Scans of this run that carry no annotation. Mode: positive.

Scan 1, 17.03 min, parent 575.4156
Tall, >50%: 575.4212	575.4144	59.0655
Medium, 15-50%: 59.0611

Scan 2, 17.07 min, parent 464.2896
Tall, >50%: 447.1264	447.1174	447.1085	464.2874	447.1353	447.1025
Medium, 15-50%: 431.0860	431.0802

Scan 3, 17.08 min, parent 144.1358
Tall, >50%: 144.1379
Medium, 15-50%: 102.0950	102.0893	59.0623	59.0666	60.0468

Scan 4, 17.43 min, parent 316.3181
Tall, >50%: 316.3148	316.3223	299.2919
Medium, 15-50%: 299.2870
Short, <15%: 59.0611	256.0921	256.9656	263.2272	272.0054

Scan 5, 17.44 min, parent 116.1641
Tall, >50%: 74.0981
Short, <15%: 72.0809

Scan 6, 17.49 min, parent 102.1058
Tall, >50%: 60.0478	60.0828
Medium, 15-50%: 74.0979	74.1004	58.0663	58.0717

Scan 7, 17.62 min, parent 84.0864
Tall, >50%: 84.0812
Medium, 15-50%: 84.0838
Short, <15%: 84.0475	84.0385	84.1097

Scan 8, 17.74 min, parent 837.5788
Tall, >50%: 837.5847	837.5683	837.5928
Medium, 15-50%: 837.7809	837.7605	837.5520	837.7687	837.7441	837.4457	837.6378	837.6624	837.9732

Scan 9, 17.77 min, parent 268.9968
Tall, >50%: 186.9939	268.9959
Medium, 15-50%: 104.9932	186.9881	104.9903	251.9710
Short, <15%: 105.0250	187.0287

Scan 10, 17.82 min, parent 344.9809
Tall, >50%: 344.9794	344.9846
Medium, 15-50%: 262.9839	262.9885	262.9771	262.9725	183.0177	263.0160	328.2068

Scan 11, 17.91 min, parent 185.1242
Tall, >50%: 185.1264	81.0476
Medium, 15-50%: 84.0812	126.0921	143.0829	59.0699

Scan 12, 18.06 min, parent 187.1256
Tall, >50%: 187.1254	187.1292
Medium, 15-50%: 145.0961
Short, <15%: 88.0207	128.0911	128.9512	169.9820	83.0840	123.0785	127.0458	127.0825	140.9446

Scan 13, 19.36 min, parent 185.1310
Tall, >50%: 185.1279
Medium, 15-50%: 84.0861	126.0902	143.0792
Short, <15%: 59.0762	81.0474

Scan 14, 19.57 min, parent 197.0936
Tall, >50%: 155.0767	155.0802	113.0359

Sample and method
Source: Homo sapiens
Preparation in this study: Plasma lipid extraction; UPLC (ACQUITY H-Class) coupled to TripleTOF 5600 mass spectrometer.
Sample: material: plasma; clinical group: cervical intraepithelial neoplasia grade 1
Data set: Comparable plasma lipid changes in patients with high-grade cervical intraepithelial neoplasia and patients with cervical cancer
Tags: Cervical cancer, Lipid metabolism
